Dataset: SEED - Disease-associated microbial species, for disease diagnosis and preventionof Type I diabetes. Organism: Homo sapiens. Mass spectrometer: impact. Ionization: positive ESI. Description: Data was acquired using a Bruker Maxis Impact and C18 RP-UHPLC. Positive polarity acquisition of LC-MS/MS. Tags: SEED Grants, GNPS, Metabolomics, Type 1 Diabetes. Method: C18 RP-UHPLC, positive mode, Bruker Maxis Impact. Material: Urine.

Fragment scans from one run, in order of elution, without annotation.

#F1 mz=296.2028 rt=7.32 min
'81.0736': 5 / '95.0880': 8 / '109.1055': 7 / '119.0049': 5 / '139.0563': 13 / '141.1320': 7 / '145.0221': 11 / '148.0626': 8 / '161.0705': 36 / '163.0337': 32 / '181.0454': 17 / '183.0839': 31 / '189.0508': 23 / '205.0975': 15 / '207.0611': 54 / '225.0725': 9 / '233.0771': 37 / '251.0883': 58 / '274.1896': 11 / '277.1053': 44 / '278.1118': 4 / '296.2032': 100

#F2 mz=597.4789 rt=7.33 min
'85.1047': 17 / '89.0628': 67 / '99.1190': 6 / '117.0944': 6 / '133.0903': 100 / '134.0944': 7 / '177.1183': 41 / '183.2169': 8 / '221.1459': 8 / '296.2059': 6 / '299.2684': 15 / '318.2191': 14 / '340.2314': 14 / '340.7334': 6 / '362.2448': 18 / '362.7457': 8 / '384.2607': 12 / '406.2745': 6 / '415.2679': 7 / '531.4058': 8 / '548.3755': 10 / '594.4072': 8

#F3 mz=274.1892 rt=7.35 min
'100.9936': 15 / '119.0044': 20 / '126.0473': 11 / '137.0164': 11 / '139.0574': 29 / '143.0066': 4 / '145.0219': 31 / '148.0620': 12 / '161.0704': 67 / '163.0334': 69 / '181.0445': 40 / '182.0775': 6 / '183.0843': 59 / '189.0491': 36 / '207.0608': 88 / '208.0669': 8 / '225.0721': 18 / '233.0782': 54 / '234.0818': 5 / '251.0895': 87 / '252.0926': 9 / '274.1897': 100

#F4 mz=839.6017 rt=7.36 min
'133.0907': 1 / '839.6018': 100

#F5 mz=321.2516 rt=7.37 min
'89.0240': 8 / '139.0563': 10 / '145.0222': 7 / '161.0713': 11 / '163.0328': 19 / '181.0433': 19 / '183.0846': 11 / '189.0499': 14 / '205.0978': 8 / '207.0609': 32 / '225.0741': 8 / '233.0787': 26 / '251.0895': 44 / '252.0927': 15 / '255.0822': 7 / '277.1071': 26 / '278.1148': 13 / '296.7065': 9 / '318.2200': 9 / '318.7190': 100 / '319.2230': 25 / '321.2516': 29

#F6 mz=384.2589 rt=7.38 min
'161.0700': 4 / '163.0345': 4 / '181.0436': 4 / '183.0849': 4 / '189.0495': 4 / '205.0983': 4 / '207.0618': 14 / '218.1074': 3 / '227.1125': 3 / '233.0778': 9 / '249.1272': 4 / '251.0893': 17 / '277.1052': 15 / '293.1567': 4 / '303.1206': 3 / '321.1335': 6 / '355.2257': 4 / '362.2450': 11 / '362.7456': 5 / '365.1583': 3 / '373.2382': 3 / '384.2596': 100

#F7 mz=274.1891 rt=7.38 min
'100.9946': 19 / '119.0048': 16 / '126.0477': 10 / '137.0158': 10 / '139.0561': 24 / '145.0224': 27 / '148.0629': 15 / '161.0708': 64 / '163.0329': 56 / '181.0441': 32 / '183.0844': 55 / '189.0495': 36 / '205.0449': 7 / '207.0611': 100 / '208.0641': 10 / '225.0720': 19 / '233.0781': 58 / '234.0837': 7 / '251.0889': 81 / '252.0926': 10 / '252.1772': 8 / '274.1892': 76

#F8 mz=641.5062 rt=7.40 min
'71.0889': 7 / '85.1036': 13 / '89.0625': 65 / '133.0903': 100 / '134.0942': 7 / '177.1183': 44 / '183.2167': 13 / '221.1456': 8 / '318.2189': 7 / '325.2098': 11 / '337.1172': 8 / '340.2313': 22 / '340.7333': 9 / '362.2453': 23 / '362.7494': 8 / '384.2588': 16 / '406.2741': 16 / '406.7746': 8 / '428.2870': 7 / '575.4344': 14 / '592.4016': 12 / '638.4404': 8

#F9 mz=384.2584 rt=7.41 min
'139.0576': 2 / '145.0220': 3 / '161.0711': 5 / '163.0330': 4 / '181.0443': 3 / '183.0849': 3 / '189.0498': 6 / '205.0972': 3 / '207.0614': 12 / '233.0775': 12 / '251.0881': 18 / '277.1062': 13 / '293.1528': 5 / '296.2018': 2 / '303.1208': 3 / '321.1347': 6 / '347.1508': 2 / '355.2272': 2 / '362.2454': 11 / '362.7475': 6 / '365.1601': 4 / '384.2593': 100

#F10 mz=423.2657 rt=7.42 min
'134.9886': 12 / '153.0000': 43 / '162.9848': 33 / '180.9960': 100 / '181.9998': 4 / '199.0070': 13 / '237.0608': 5

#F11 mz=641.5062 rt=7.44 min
'71.0882': 8 / '85.1041': 14 / '89.0626': 68 / '117.0951': 8 / '127.1528': 8 / '133.0906': 100 / '134.0926': 10 / '177.1187': 41 / '183.2171': 16 / '221.1471': 9 / '325.2117': 15 / '337.1178': 9 / '340.2306': 22 / '362.2443': 12 / '384.2615': 9 / '406.2731': 9 / '428.2873': 55 / '428.7900': 23 / '575.4359': 12 / '592.4043': 12 / '638.4396': 9 / '639.4427': 7

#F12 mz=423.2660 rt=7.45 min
'89.0629': 3 / '133.0904': 2 / '134.9888': 13 / '153.0000': 46 / '162.9848': 34 / '180.9959': 100 / '181.9994': 5 / '199.0072': 14 / '237.0610': 4

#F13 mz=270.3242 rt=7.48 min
'136.9354': 15 / '145.9975': 11 / '154.9467': 14 / '161.0710': 12 / '164.9670': 12 / '172.9596': 13 / '174.9515': 20 / '182.9806': 10 / '190.9501': 10 / '192.9643': 49 / '207.0614': 14 / '208.9595': 18 / '210.9741': 75 / '226.9703': 22 / '228.9858': 100 / '239.0414': 11 / '244.9820': 11 / '246.9992': 10 / '251.0904': 13 / '257.0541': 34 / '267.0391': 20 / '270.3248': 27

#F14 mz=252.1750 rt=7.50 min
'100.9939': 22 / '113.0409': 9 / '119.0059': 23 / '126.0489': 24 / '135.0536': 10 / '137.0172': 18 / '139.0565': 45 / '145.0217': 41 / '148.0617': 17 / '161.0183': 8 / '161.0707': 83 / '163.0326': 87 / '181.0436': 57 / '189.0497': 37 / '192.9629': 11 / '205.0444': 7 / '207.0610': 100 / '210.9744': 20 / '225.0707': 21 / '228.9876': 11 / '233.0762': 37 / '252.1742': 22

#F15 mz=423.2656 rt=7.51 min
'85.1039': 3 / '89.0627': 12 / '133.0905': 8 / '134.9884': 13 / '152.9998': 55 / '162.9843': 37 / '180.9957': 100 / '182.0000': 5 / '199.0068': 14 / '237.0601': 4 / '239.1566': 2

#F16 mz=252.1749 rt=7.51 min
'100.9949': 13 / '113.0394': 11 / '119.0038': 21 / '126.0469': 16 / '137.0158': 14 / '139.0566': 42 / '143.0072': 7 / '145.0219': 35 / '148.0613': 20 / '160.0634': 6 / '161.0178': 7 / '161.0700': 78 / '163.0328': 72 / '181.0443': 46 / '189.0500': 29 / '205.0434': 6 / '207.0613': 100 / '208.0635': 6 / '225.0743': 13 / '230.1619': 6 / '233.0777': 34 / '252.1760': 14

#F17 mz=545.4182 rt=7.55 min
'318.2161': 1 / '487.3757': 1 / '503.3440': 1 / '543.4045': 1 / '545.4191': 100

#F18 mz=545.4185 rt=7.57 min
'318.2166': 1 / '487.3756': 1 / '503.3401': 1 / '543.4026': 2 / '545.4184': 100

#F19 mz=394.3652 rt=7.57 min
'71.0883': 10 / '85.1033': 18 / '89.0624': 100 / '90.0662': 6 / '107.0752': 10 / '109.1041': 6 / '131.0868': 6 / '133.0892': 75 / '139.0560': 10 / '151.1007': 17 / '161.1399': 6 / '177.1182': 16 / '195.1281': 80 / '207.0610': 7 / '230.1595': 9 / '233.0791': 7 / '251.0915': 10 / '277.1034': 7 / '301.2143': 5 / '311.1989': 5 / '377.3345': 11 / '391.7607': 13

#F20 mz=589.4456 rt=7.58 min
'409.3606': 1 / '531.4023': 1 / '547.3683': 1 / '587.4324': 2 / '589.4462': 100

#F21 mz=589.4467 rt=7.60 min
'409.3596': 1 / '547.3687': 1 / '587.4318': 3 / '589.4474': 100

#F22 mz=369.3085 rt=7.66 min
'83.0867': 1 / '98.9770': 1 / '159.0018': 2 / '177.0121': 3 / '189.0093': 1 / '207.0606': 1 / '215.0310': 1 / '233.0763': 1 / '245.0784': 1 / '251.0904': 1 / '277.1060': 3 / '301.2150': 1 / '317.2004': 1 / '319.2066': 1 / '321.1333': 1 / '341.2084': 1 / '347.2375': 2 / '367.2099': 1 / '367.2930': 2 / '369.3092': 100

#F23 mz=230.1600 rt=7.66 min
'81.0724': 6 / '100.9938': 36 / '105.0472': 7 / '113.0403': 16 / '117.0429': 9 / '119.0049': 34 / '122.0432': 6 / '124.9958': 7 / '126.0469': 31 / '137.0156': 32 / '139.0551': 29 / '145.0218': 43 / '163.0323': 100 / '164.0343': 7 / '179.0273': 12 / '181.0428': 51 / '189.0493': 27 / '190.0522': 8 / '197.0170': 7 / '207.0602': 73 / '215.0299': 9 / '225.0649': 6

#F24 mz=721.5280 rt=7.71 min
'719.5074': 1 / '721.5286': 100

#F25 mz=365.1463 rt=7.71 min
'119.0885': 8 / '134.9988': 7 / '159.0001': 7 / '177.0121': 13 / '243.1071': 10 / '341.2050': 8 / '362.2446': 7 / '365.1453': 100

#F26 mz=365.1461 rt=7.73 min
'93.0728': 8 / '98.9814': 7 / '135.1194': 6 / '158.9949': 8 / '243.1123': 8 / '365.1459': 100

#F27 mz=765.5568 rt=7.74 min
'762.5543': 1 / '765.5557': 100

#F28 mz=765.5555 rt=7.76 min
'763.4782': 1 / '763.5356': 1 / '765.5563': 100

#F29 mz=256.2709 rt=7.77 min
'88.0771': 6 / '102.0941': 12 / '126.0481': 5 / '256.2714': 100

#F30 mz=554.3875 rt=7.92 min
'89.0610': 1 / '95.0894': 1 / '117.0932': 1 / '133.0893': 2 / '177.1151': 1 / '327.2106': 1 / '411.3711': 2 / '412.3747': 1 / '441.3291': 1 / '447.3049': 1 / '529.3340': 1 / '537.4489': 1 / '550.3995': 1 / '551.3992': 9 / '551.8803': 1 / '552.3946': 2 / '554.3882': 100

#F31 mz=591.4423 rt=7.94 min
'411.3734': 73 / '412.3765': 25 / '413.3811': 4 / '429.3855': 3 / '589.4449': 100 / '591.4492': 7

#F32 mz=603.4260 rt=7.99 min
'85.1024': 1 / '89.0611': 1 / '144.0813': 1 / '166.0933': 1 / '177.1179': 1 / '333.1837': 1 / '365.1480': 4 / '369.2437': 1 / '411.3747': 7 / '412.3762': 2 / '485.3636': 1 / '545.4109': 1 / '567.2861': 1 / '577.2744': 1 / '583.4080': 1 / '599.4128': 1 / '600.4333': 11 / '600.8999': 1 / '601.4398': 13 / '601.8943': 1 / '603.4255': 100

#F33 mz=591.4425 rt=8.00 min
'411.3734': 80 / '412.3768': 27 / '413.3797': 4 / '429.3845': 3 / '589.4450': 100 / '591.4493': 6

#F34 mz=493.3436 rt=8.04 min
'89.0625': 2 / '133.0887': 2 / '177.1201': 1 / '363.1884': 3 / '365.2049': 1 / '383.1445': 2 / '385.1584': 2 / '429.3429': 1 / '439.2060': 8 / '440.2121': 2 / '441.2232': 5 / '442.2238': 1 / '449.3153': 21 / '450.3191': 10 / '451.3134': 1 / '467.3301': 2 / '468.3313': 1 / '477.3156': 1 / '490.3316': 1 / '490.3799': 1 / '491.3465': 12 / '493.3429': 100

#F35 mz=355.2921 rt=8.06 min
'90.9799': 4 / '98.9784': 6 / '109.1062': 4 / '145.1062': 4 / '159.0023': 7 / '177.0122': 10 / '247.0911': 4 / '353.2781': 3 / '355.2916': 100

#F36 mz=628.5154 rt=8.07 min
'89.0628': 61 / '109.1042': 15 / '133.0897': 100 / '166.0968': 17 / '177.1206': 48 / '232.1423': 12 / '239.1557': 15 / '265.1714': 13 / '325.2153': 17 / '337.1143': 22 / '439.3727': 12 / '611.4736': 21 / '616.9121': 14 / '625.0614': 19 / '625.4437': 85 / '625.5757': 22 / '625.9182': 12 / '625.9654': 15 / '626.0273': 18 / '626.4134': 65 / '626.5492': 15 / '626.9170': 19

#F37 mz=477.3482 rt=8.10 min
'95.0900': 7 / '105.0368': 6 / '107.0883': 6 / '109.1050': 10 / '121.1039': 6 / '145.1053': 7 / '147.1199': 8 / '251.0553': 68 / '252.0569': 14 / '307.1179': 97 / '308.1195': 24 / '363.1846': 77 / '364.1815': 12 / '401.3571': 7 / '419.2554': 6 / '441.3418': 8 / '443.3602': 13 / '459.3565': 8 / '474.2847': 6 / '474.3521': 12 / '475.3487': 68 / '477.3492': 100

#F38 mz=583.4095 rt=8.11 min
'89.0614': 1 / '117.0946': 1 / '133.0878': 1 / '175.1353': 1 / '177.1165': 1 / '233.1826': 1 / '389.2627': 1 / '505.3470': 1 / '558.0375': 1 / '580.3972': 2 / '580.8986': 1 / '581.3246': 1 / '581.3984': 2 / '583.4101': 100

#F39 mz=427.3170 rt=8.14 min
'133.1033': 2 / '220.9378': 2 / '381.3188': 2 / '409.3247': 2 / '425.2237': 8 / '425.3001': 9 / '425.3333': 7 / '427.3169': 100

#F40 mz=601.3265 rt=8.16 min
'177.0336': 2 / '179.0719': 13 / '197.0844': 1 / '259.0410': 12 / '260.0464': 1 / '315.1048': 36 / '316.1093': 5 / '415.1249': 2 / '427.2009': 2 / '443.1905': 3 / '445.2084': 2 / '471.1885': 9 / '472.1917': 2 / '499.2547': 9 / '500.2621': 2 / '501.2727': 4 / '527.2517': 14 / '528.2563': 5 / '545.2620': 14 / '546.2660': 5 / '599.4299': 12 / '601.3276': 100

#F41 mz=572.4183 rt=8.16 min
'99.0840': 2 / '117.0927': 10 / '133.0876': 2 / '175.1395': 5 / '233.1831': 3 / '261.1180': 7 / '313.2062': 3 / '331.2182': 7 / '337.1161': 8 / '389.2608': 8 / '417.2658': 2 / '429.2969': 4 / '447.3018': 6 / '448.3113': 2 / '503.3379': 2 / '505.3446': 9 / '507.3530': 3 / '517.2670': 2 / '563.3940': 7 / '569.4155': 100 / '569.8792': 3 / '570.4197': 44

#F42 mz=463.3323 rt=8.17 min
'95.0880': 2 / '171.1183': 2 / '443.3552': 2 / '461.3365': 69 / '463.3310': 100

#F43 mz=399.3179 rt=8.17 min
'397.3022': 19 / '397.3378': 13 / '399.3206': 100

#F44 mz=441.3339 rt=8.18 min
'109.1031': 3 / '133.1053': 4 / '147.1209': 3 / '175.1157': 4 / '313.2292': 3 / '315.1094': 3 / '340.2830': 3 / '341.2960': 4 / '423.3342': 18 / '424.3402': 5 / '438.3273': 3 / '439.3524': 16 / '441.3316': 100

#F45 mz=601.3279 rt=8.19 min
'177.0329': 3 / '179.0725': 14 / '215.0497': 2 / '259.0409': 17 / '260.0447': 2 / '315.1051': 42 / '316.1089': 6 / '415.1252': 2 / '427.1968': 2 / '443.1928': 4 / '445.2068': 2 / '471.1876': 11 / '472.1909': 3 / '499.2572': 12 / '500.2589': 3 / '501.2728': 5 / '527.2525': 17 / '528.2566': 5 / '545.2634': 18 / '546.2673': 5 / '599.4285': 4 / '601.3278': 100

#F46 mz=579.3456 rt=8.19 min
'152.9987': 7 / '162.9829': 9 / '180.9943': 46 / '199.0056': 10 / '216.9947': 8 / '219.0107': 7 / '235.0065': 32 / '236.0075': 3 / '237.0586': 7 / '244.9910': 18 / '263.0022': 100 / '264.0070': 7 / '275.0755': 2 / '281.0144': 4 / '291.0694': 4 / '293.1241': 3 / '319.0657': 17 / '375.1312': 5 / '393.1421': 5 / '449.2072': 8 / '576.4055': 3 / '577.3923': 3

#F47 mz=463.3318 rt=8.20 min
'93.0740': 1 / '109.1010': 1 / '123.1225': 1 / '137.0654': 1 / '165.0937': 2 / '171.1244': 1 / '191.1121': 1 / '199.0262': 2 / '460.3296': 2 / '460.3664': 1 / '461.3348': 28 / '463.3305': 100

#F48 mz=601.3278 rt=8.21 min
'159.0223': 1 / '177.0333': 3 / '179.0726': 13 / '241.0295': 1 / '259.0410': 16 / '260.0443': 2 / '315.1053': 41 / '316.1094': 6 / '371.1320': 1 / '427.1960': 2 / '443.1929': 4 / '445.2081': 2 / '471.1886': 10 / '472.1913': 2 / '499.2571': 12 / '500.2596': 3 / '501.2714': 4 / '527.2526': 17 / '528.2555': 5 / '545.2640': 18 / '546.2672': 5 / '601.3278': 100

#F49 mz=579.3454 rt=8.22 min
'145.0087': 2 / '152.9984': 8 / '162.9830': 7 / '180.9941': 51 / '191.0157': 4 / '199.0054': 7 / '216.9951': 9 / '219.0108': 10 / '235.0060': 39 / '236.0107': 3 / '237.0581': 9 / '244.9906': 21 / '263.0022': 100 / '264.0057': 11 / '281.0132': 3 / '291.0707': 3 / '293.1225': 3 / '319.0659': 13 / '337.0770': 3 / '375.1313': 5 / '393.1397': 7 / '449.2072': 7

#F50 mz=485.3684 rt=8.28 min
'443.3123': 3 / '464.3311': 2 / '465.3422': 5 / '482.2900': 3 / '482.3407': 3 / '482.3701': 4 / '482.4084': 3 / '483.2820': 3 / '483.3806': 22 / '485.3678': 100

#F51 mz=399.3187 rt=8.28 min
'397.2645': 4 / '397.3019': 16 / '399.3168': 100

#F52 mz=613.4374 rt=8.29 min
'133.0865': 1 / '179.0705': 2 / '259.0418': 1 / '269.1416': 3 / '275.0354': 2 / '315.1083': 5 / '315.1675': 1 / '317.1799': 4 / '331.1022': 2 / '389.1819': 1 / '431.1179': 2 / '487.1803': 1 / '505.1922': 1 / '515.2553': 1 / '543.2556': 1 / '561.2562': 3 / '609.8622': 1 / '609.9271': 2 / '610.4305': 4 / '611.3638': 2 / '611.4236': 10 / '613.4392': 100

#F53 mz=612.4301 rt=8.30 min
'117.0931': 1 / '167.0755': 1 / '175.1387': 1 / '179.0706': 1 / '180.9945': 1 / '259.0406': 1 / '269.1416': 2 / '305.1648': 1 / '313.2064': 1 / '315.1052': 2 / '317.1782': 3 / '331.0966': 1 / '389.1798': 1 / '505.3444': 1 / '561.2635': 1 / '608.9183': 1 / '609.4254': 6 / '609.8722': 2 / '609.9265': 4 / '610.3730': 1 / '610.4348': 3 / '612.4304': 100

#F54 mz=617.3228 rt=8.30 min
'179.0726': 10 / '259.0421': 7 / '269.1429': 21 / '275.0329': 6 / '315.1062': 21 / '317.1811': 8 / '331.1039': 4 / '389.1811': 8 / '393.9819': 7 / '413.9853': 5 / '431.1172': 4 / '476.0087': 8 / '477.9996': 12 / '540.0193': 35 / '543.2446': 4 / '558.0286': 13 / '561.2557': 15 / '613.4337': 7 / '613.9351': 16 / '614.4461': 54 / '615.4531': 32 / '617.3208': 100

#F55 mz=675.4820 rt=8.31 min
'133.0872': 1 / '166.0920': 1 / '188.1080': 1 / '305.1608': 1 / '337.1140': 6 / '349.1870': 2 / '365.1438': 11 / '366.1492': 2 / '671.9628': 2 / '672.3591': 2 / '672.4697': 8 / '672.9599': 5 / '673.3470': 2 / '673.5036': 26 / '673.9534': 2 / '675.4836': 100

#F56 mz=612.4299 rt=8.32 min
'117.0924': 1 / '175.1380': 1 / '179.0704': 1 / '269.1401': 1 / '275.0374': 1 / '283.2690': 1 / '315.1054': 1 / '317.1798': 2 / '389.1796': 1 / '389.2617': 1 / '609.3502': 2 / '609.4222': 3 / '609.8613': 1 / '609.9280': 2 / '610.3557': 1 / '610.4222': 1 / '610.9231': 1 / '612.4308': 100

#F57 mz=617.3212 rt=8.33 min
'179.0728': 13 / '259.0407': 11 / '269.1430': 20 / '275.0358': 7 / '315.1050': 28 / '316.1077': 6 / '317.1806': 7 / '331.0992': 6 / '389.1804': 11 / '393.9811': 7 / '455.9992': 6 / '476.0042': 6 / '478.0013': 9 / '540.0187': 30 / '543.2510': 7 / '558.0293': 11 / '561.2574': 12 / '613.4394': 9 / '613.9360': 23 / '614.4468': 31 / '615.4579': 25 / '617.3228': 100

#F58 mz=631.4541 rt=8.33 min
'144.0823': 1 / '158.9683': 1 / '195.1037': 1 / '210.1196': 1 / '251.2445': 1 / '288.9342': 1 / '305.1669': 1 / '319.2313': 1 / '321.2424': 1 / '333.1768': 1 / '333.2401': 1 / '335.2292': 2 / '375.2113': 1 / '491.3100': 1 / '505.2960': 1 / '627.4636': 1 / '628.1934': 1 / '628.4614': 5 / '629.3398': 1 / '629.4737': 23 / '629.9204': 1 / '631.4556': 100

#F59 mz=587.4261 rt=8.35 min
'142.1256': 1 / '143.0387': 2 / '171.0322': 1 / '177.1152': 1 / '189.0433': 2 / '227.0939': 1 / '233.0966': 1 / '245.1072': 1 / '261.1330': 1 / '295.1610': 1 / '323.1542': 2 / '379.2204': 4 / '397.2284': 4 / '411.3692': 2 / '533.2633': 2 / '535.3075': 1 / '536.3135': 1 / '558.0344': 2 / '584.3400': 1 / '584.4379': 3 / '585.4462': 13 / '587.4279': 100

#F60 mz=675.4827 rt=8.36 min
'89.0625': 2 / '166.0960': 2 / '177.1154': 2 / '337.1123': 8 / '338.1187': 3 / '349.1968': 3 / '365.1473': 23 / '366.1459': 2 / '487.3749': 2 / '529.3855': 2 / '660.5695': 2 / '660.7825': 2 / '671.4802': 2 / '671.9730': 3 / '672.3411': 1 / '672.4543': 22 / '672.4949': 13 / '672.8669': 1 / '672.9538': 10 / '673.4998': 40 / '673.9501': 1 / '675.4855': 100

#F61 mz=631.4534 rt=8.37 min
'144.0821': 1 / '166.0963': 1 / '177.1147': 1 / '188.1064': 1 / '305.1650': 1 / '319.2277': 1 / '333.1770': 1 / '335.2274': 1 / '375.2144': 1 / '443.3460': 1 / '505.3030': 1 / '627.4728': 1 / '628.4281': 8 / '628.9268': 5 / '629.4317': 8 / '629.4731': 14 / '629.9401': 1 / '631.4548': 100

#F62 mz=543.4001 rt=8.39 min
'109.1035': 1 / '217.1093': 1 / '223.0696': 1 / '251.0605': 1 / '284.2817': 1 / '287.1484': 1 / '337.1127': 1 / '481.3032': 1 / '489.3279': 1 / '499.3488': 1 / '500.3642': 1 / '505.2972': 1 / '535.3022': 1 / '540.3716': 1 / '540.4101': 1 / '541.3135': 1 / '541.4219': 18 / '543.4007': 100

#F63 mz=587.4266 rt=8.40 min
'133.0906': 1 / '261.1331': 1 / '331.1704': 1 / '411.3734': 1 / '535.3151': 1 / '541.2986': 2 / '542.3028': 1 / '558.0337': 1 / '584.3320': 1 / '584.4023': 5 / '584.8985': 2 / '585.3251': 1 / '585.4483': 13 / '585.9028': 1 / '587.4277': 100
